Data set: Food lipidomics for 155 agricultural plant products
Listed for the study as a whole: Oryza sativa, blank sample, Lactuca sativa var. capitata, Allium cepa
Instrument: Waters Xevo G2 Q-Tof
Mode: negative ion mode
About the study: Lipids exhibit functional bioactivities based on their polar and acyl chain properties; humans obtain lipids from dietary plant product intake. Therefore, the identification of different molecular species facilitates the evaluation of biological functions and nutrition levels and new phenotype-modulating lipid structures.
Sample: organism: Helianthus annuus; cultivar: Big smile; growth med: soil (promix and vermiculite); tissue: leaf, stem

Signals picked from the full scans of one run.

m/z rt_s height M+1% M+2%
547.4633 326 1.8e2 - -
855.6072 326 1.5e2 - -
829.5861 326 3.6e2 - -
761.6230 326 2.4e2 - -
693.4493 327 6.6e2 - -
856.6094 327 5.4e2 - -
884.6370 327 5.2e2 - -
491.4813 327 4.0e2 - -
731.6017 327 3.6e2 - -
840.5819 327 3.3e2 - -
485.2743 327 1.6e2 - -
696.4632 327 5.8e2 - -
877.6366 327 4.0e2 - -
195.8096 327 1.8e2 - -
109.0392 327 6.5e2 - -
136.0480 327 3.4e2 - -
144.8785 327 2.6e2 - -
764.5810 327 6.8e2 - -
669.4486 327 4.7e2 - -
795.5943 327 4.3e2 - -
1002.7501 328 4.5e2 - -
144.8828 328 3.3e2 - -
804.6000 328 3.1e2 - -
410.4039 328 3.1e2 - -
673.4857 328 1.8e2 - -
106.0430 328 1.8e2 - -
796.5916 328 7.1e2 - -
840.5739 328 4.0e2 - -
560.4692 328 1.8e2 - -
870.6253 328 3.9e2 45 -
830.5976 328 2.9e2 - -
795.5784 328 4.6e2 - -
856.5921 328 3.6e2 - -
750.6235 328 2.6e2 - -
995.5821 329 6.3e2 - -
857.6051 329 5.0e2 - -
951.5158 329 4.5e2 87 33
854.5950 329 2.8e2 - -
1072.7388 329 2.6e2 - -
905.6981 329 2.4e2 - -
860.6200 329 2.2e2 - -
694.4484 329 4.0e2 - -
854.5725 329 2.6e2 - -
955.5426 329 2.6e2 - -
485.2805 329 2.3e2 - -
1017.6517 329 6.8e2 - -
560.4654 329 4.1e2 - -
696.4759 329 3.9e2 - -
1014.5390 329 1.9e2 - -
134.0365 330 2.1e2 - -
489.4293 330 7.2e2 - -
996.5766 330 5.0e2 - -
1021.5408 330 3.4e2 - -
870.6086 330 2.6e2 - -
935.5141 331 2.5e2 - -
1038.5564 331 2.4e2 - -
1071.7110 331 2.2e2 - -
981.5439 331 4.7e2 - -
931.5143 331 4.2e2 45 -
968.5529 331 3.0e2 - -
1032.5572 331 2.4e2 - -
939.7516 333 5.3e2 - -
992.5498 333 5.0e2 58 -
961.5458 333 4.3e2 40 -
980.5438 333 4.2e2 - -
982.5348 333 3.4e2 52 -
144.8801 333 3.1e2 - -
1049.5147 333 2.7e2 - -
195.8126 333 1.6e2 - -
1058.5824 333 1.6e2 - -
691.4281 334 5.6e2 69 -
1055.5112 334 3.3e2 - -
182.8361 334 2.0e2 - -
1021.5705 334 4.0e2 - -
965.5447 334 2.5e2 - -
1082.4128 334 2.2e2 - -
1008.5540 335 2.9e2 - -
322.7201 335 1.9e2 - -
826.6773 335 1.6e2 - -
967.5339 336 3.0e2 - -
195.8058 336 2.5e2 - -
714.6282 337 5.1e2 - -
684.6182 337 4.8e2 - -
219.8413 337 2.8e2 - -
199.8037 337 1.6e2 - -
1005.5429 337 5.5e2 - -
873.6950 337 2.3e2 - -
731.6134 338 2.8e2 - -
900.6537 338 2.1e2 - -
1574.1455 338 1.8e2 - -
978.5170 338 1.8e2 - -
925.6541 338 1.8e2 - -
898.6392 339 5.2e2 - -
868.6005 339 5.1e2 - -
159.9753 339 1.8e2 - -
798.6135 340 7.4e2 - -
856.6124 340 4.9e2 - -
880.6674 340 3.6e2 - -
144.8833 340 3.1e2 - -
838.6015 340 2.4e2 - -
780.5834 341 5.1e2 - -
107.0233 341 1.9e2 - -
766.6398 343 6.2e2 43 -
816.5397 343 2.1e2 - -
828.5844 343 1.6e2 - -
976.7399 343 7.4e2 98 -
559.4711 343 3.7e2 - -
669.4477 343 3.1e2 - -
485.2836 343 2.4e2 - -
860.4697 344 3.7e2 32 -
794.6250 344 2.9e2 - -
898.6560 344 2.6e2 - -
797.6102 344 5.8e2 - -
939.5492 344 4.7e2 - -
984.7058 345 3.6e2 52 -
802.5505 345 3.0e2 - -
694.4538 345 2.4e2 - -
930.7219 345 1.9e2 - -
892.5980 345 1.7e2 - -
844.6317 345 1.6e2 - -
959.7125 346 3.9e2 - -
1295.1289 346 3.3e2 - -
956.7343 346 3.1e2 - -
868.6104 346 7.4e2 - -
587.4969 346 3.6e2 - -
1032.7039 346 3.0e2 - -
826.5516 346 2.2e2 - -
827.6211 346 1.8e2 - -
1073.7351 347 7.6e2 64 -
954.7545 347 3.4e2 - -
1075.7486 347 2.3e2 - -
425.4304 348 5.2e2 - -
843.5966 348 3.2e2 - -
893.6130 348 2.8e2 - -
142.8814 348 2.8e2 - -
885.6378 348 2.7e2 - -
910.6936 348 2.2e2 - -
106.0419 348 3.3e2 - -
912.5581 348 3.3e2 - -
137.0053 348 2.6e2 - -
826.6128 348 7.3e2 - -
320.7166 348 2.3e2 - -
130.0381 348 1.8e2 - -
693.4539 349 6.1e2 - -
797.6037 349 3.3e2 72 -
968.5708 349 1.7e2 - -
952.5192 349 2.6e2 - -
880.6058 349 3.0e2 - -
984.7179 349 2.2e2 - -
1070.6983 349 2.0e2 - -
899.6759 349 2.0e2 - -
124.0506 349 1.9e2 - -
856.6054 349 5.7e2 - -
873.6263 349 4.2e2 - -
670.4555 349 3.8e2 - -
1030.6743 349 3.8e2 - -
940.5229 349 2.1e2 - -
123.0556 349 1.8e2 - -
868.5956 350 6.0e2 - -
698.4820 350 2.2e2 - -
1079.7406 350 6.9e2 85 -
495.4776 350 4.2e2 - -
939.5359 350 4.0e2 - -
144.8830 350 3.1e2 - -
1007.7378 350 3.0e2 - -
504.4546 350 2.3e2 - -
1002.7733 350 2.3e2 - -
180.8390 350 7.4e2 - -
854.5961 350 3.7e2 - -
899.6429 350 3.1e2 - -
884.6555 351 4.1e2 - -
796.6270 351 1.8e2 - -
872.6283 351 6.6e2 - -
800.5506 351 1.9e2 - -
814.6340 351 1.7e2 - -
719.6148 351 7.7e2 72 -
898.6349 351 4.1e2 - -
322.7150 351 2.2e2 - -
136.0500 351 1.7e2 - -
890.6797 352 6.2e2 - -
951.5155 352 3.7e2 - -
800.6109 352 3.1e2 - -
903.7188 352 2.3e2 - -
887.6623 352 5.3e2 - -
520.5192 352 3.9e2 - -
694.4616 352 3.6e2 - -
144.8787 352 3.1e2 - -
699.6425 352 2.8e2 - -
688.5983 352 2.7e2 - -
142.8809 352 2.6e2 - -
940.5354 352 2.0e2 - -
124.0517 352 1.6e2 - -
674.4846 352 5.1e2 - -
847.6175 352 4.7e2 - -
781.6191 352 4.1e2 - -
672.4746 352 3.9e2 61 -
874.6271 352 3.9e2 - -
698.6209 352 3.3e2 - -
721.6239 352 2.7e2 - -
197.8085 352 1.7e2 - -
902.7314 353 2.1e2 - -
1014.7064 353 1.6e2 - -
848.6296 353 3.9e2 - -
952.6628 353 2.8e2 - -
969.5996 353 2.2e2 - -
106.0444 353 1.9e2 - -
849.6124 353 5.1e2 - -
844.6070 353 3.9e2 - -
101.9313 353 3.0e2 - -
937.5291 353 6.7e2 - -
780.5996 353 6.3e2 - -
741.6242 353 6.1e2 - -
669.4532 354 5.4e2 - -
872.6197 354 4.0e2 - -
137.0093 354 1.8e2 - -
845.6359 354 4.1e2 - -
565.5175 354 3.6e2 - -
159.9754 354 2.7e2 - -
696.4786 354 5.9e2 - -
826.6077 354 4.9e2 - -
778.6017 354 4.5e2 - -
106.0378 354 3.3e2 - -
703.6012 354 3.1e2 - -
779.6544 354 3.0e2 - -
953.6724 354 1.6e2 - -
695.6335 355 7.4e2 - -
763.5982 355 7.0e2 - -
732.6218 355 6.9e2 - -
748.6598 355 3.6e2 - -
913.6643 355 3.0e2 53 -
732.6127 356 7.4e2 - -
842.5856 356 4.3e2 - -
952.6536 356 1.8e2 - -
762.5944 356 5.6e2 - -
794.6221 356 2.6e2 - -
925.6802 356 1.9e2 - -
180.8389 357 6.7e2 - -
876.6517 357 5.3e2 - -
936.6401 357 3.5e2 - -
1029.7605 357 3.1e2 - -
731.6153 357 6.5e2 - -
702.5924 357 6.2e2 - -
792.6027 357 4.2e2 - -
733.6104 358 4.1e2 - -
840.5722 358 1.8e2 - -
800.5535 358 1.6e2 - -
101.9347 358 2.4e2 - -
926.6778 359 1.9e2 - -
894.6487 359 1.7e2 - -
876.6351 359 6.3e2 - -
982.6735 359 4.1e2 - -
922.6835 359 3.1e2 - -
921.6992 359 3.1e2 - -
914.6730 359 2.0e2 - -
947.6993 360 4.8e2 - -
838.6358 360 3.8e2 - -
780.6146 360 3.8e2 - -
320.7114 360 3.1e2 - -
520.5197 360 2.4e2 - -
937.5248 360 4.9e2 68 -
983.7292 360 3.1e2 79 -
842.5938 361 4.3e2 - -
670.4626 361 3.6e2 - -
835.6151 361 2.6e2 - -
587.4993 361 2.6e2 - -
320.7183 361 1.9e2 - -
929.6673 361 1.6e2 - -
924.6068 362 5.8e2 - -
925.6277 362 3.1e2 - -
553.4299 362 2.5e2 - -
839.6323 362 2.0e2 - -
677.4407 363 3.3e2 - -
698.4822 363 2.6e2 - -
696.4667 364 3.0e2 - -
954.7229 364 1.9e2 - -
127.0486 366 1.8e2 - -
672.4783 366 3.3e2 - -
939.5648 366 1.8e2 - -
144.8824 367 2.6e2 - -
697.4795 367 5.0e2 - -
857.6362 367 4.7e2 - -
937.5370 367 4.6e2 - -
702.6229 367 4.4e2 - -
144.8787 367 2.2e2 - -
742.6713 367 2.0e2 - -
854.5952 367 1.8e2 - -
872.6614 368 4.4e2 - -
670.4375 368 1.9e2 - -
320.7181 368 2.8e2 - -
732.6336 368 2.0e2 - -
883.6619 368 3.6e2 - -
692.4406 368 3.1e2 - -
142.8836 368 3.0e2 - -
765.6109 369 5.1e2 - -
148.0503 369 2.9e2 - -
714.6338 369 2.5e2 - -
851.6365 369 7.4e2 - -
808.6150 369 2.0e2 - -
741.6359 370 3.8e2 - -
873.6736 370 3.8e2 - -
694.4623 370 2.7e2 - -
710.6695 370 6.1e2 - -
839.6136 370 2.2e2 - -
1005.7509 371 5.6e2 - -
913.6894 371 2.3e2 - -
877.6634 371 4.3e2 - -
876.6598 371 4.1e2 - -
714.6169 371 3.3e2 - -
144.8822 372 2.0e2 - -
1031.7694 373 4.7e2 - -
966.6421 373 2.8e2 - -
761.5929 373 2.7e2 - -
912.6870 373 2.4e2 - -
518.4748 373 4.6e2 - -
762.5924 373 4.1e2 - -
951.5072 374 3.3e2 - -
807.6104 374 2.8e2 - -
901.6758 374 2.1e2 - -
992.7640 374 1.7e2 - -
934.7093 374 7.3e2 - -
939.5353 374 2.0e2 - -
915.6843 374 7.1e2 - -
669.4470 374 5.4e2 - -
961.7088 374 4.2e2 - -
884.6346 374 4.1e2 - -
672.4699 374 7.6e2 - -
746.6153 374 4.7e2 - -
1003.7484 374 4.5e2 - -
899.7361 374 4.3e2 - -
852.6525 374 3.9e2 57 -
842.6037 374 3.2e2 - -
673.4815 374 3.0e2 - -
911.6830 374 2.9e2 - -
101.9333 374 2.3e2 - -
320.7209 374 2.2e2 - -
876.6493 374 2.2e2 - -
905.6542 374 1.6e2 - -
1028.6250 375 2.5e2 - -
913.6730 375 2.1e2 - -
901.6511 375 1.8e2 - -
1127.7170 375 3.1e2 - -
937.7238 375 1.7e2 - -
843.5850 375 1.6e2 - -
902.6598 375 3.0e2 - -
485.2808 375 2.0e2 - -
938.5141 375 1.8e2 - -
754.6532 375 5.3e2 - -
670.4504 375 4.5e2 - -
842.6523 376 3.1e2 - -
144.8789 376 2.8e2 - -
693.4458 376 6.8e2 - -
868.6013 376 5.8e2 - -
842.5807 376 3.0e2 - -
900.6796 376 3.6e2 - -
888.6959 376 2.8e2 - -
1003.7854 376 2.7e2 - -
563.5076 376 3.3e2 - -
1102.7556 376 3.2e2 - -
946.7536 376 2.3e2 - -
903.6639 377 2.2e2 - -
916.6893 377 3.9e2 - -
936.7267 377 1.8e2 - -
887.6865 377 4.5e2 - -
945.7184 377 3.2e2 - -
1439.8944 377 1.7e2 - -
696.4735 377 5.1e2 - -
106.0395 377 3.3e2 - -
824.5439 377 1.8e2 - -
814.5706 377 1.7e2 - -
109.0383 378 7.5e2 - -
157.9313 378 4.1e2 - -
137.0099 378 2.6e2 - -
694.4494 379 5.6e2 - -
1058.7508 379 3.9e2 - -
938.5280 379 2.7e2 - -
142.8819 379 2.4e2 - -
110.0382 379 1.6e2 - -
1057.7630 380 7.6e2 - -
931.6705 381 4.0e2 - -
966.6391 381 3.2e2 - -
195.8096 381 2.9e2 - -
937.5248 381 6.2e2 - -
912.6917 381 3.5e2 - -
902.6761 381 2.0e2 - -
159.9772 381 1.9e2 - -
826.5652 381 1.6e2 - -
692.4428 381 2.3e2 - -
826.6397 382 3.7e2 - -
911.6952 382 3.5e2 - -
773.6652 382 3.1e2 - -
518.4724 382 2.7e2 - -
123.0592 382 2.0e2 - -
137.0340 382 1.6e2 - -
868.6091 382 4.3e2 - -
1443.9349 382 3.7e2 - -
710.6596 382 2.9e2 - -
592.5455 382 2.6e2 - -
764.6031 382 1.9e2 - -
842.6470 382 1.6e2 - -
322.7104 382 3.4e2 - -
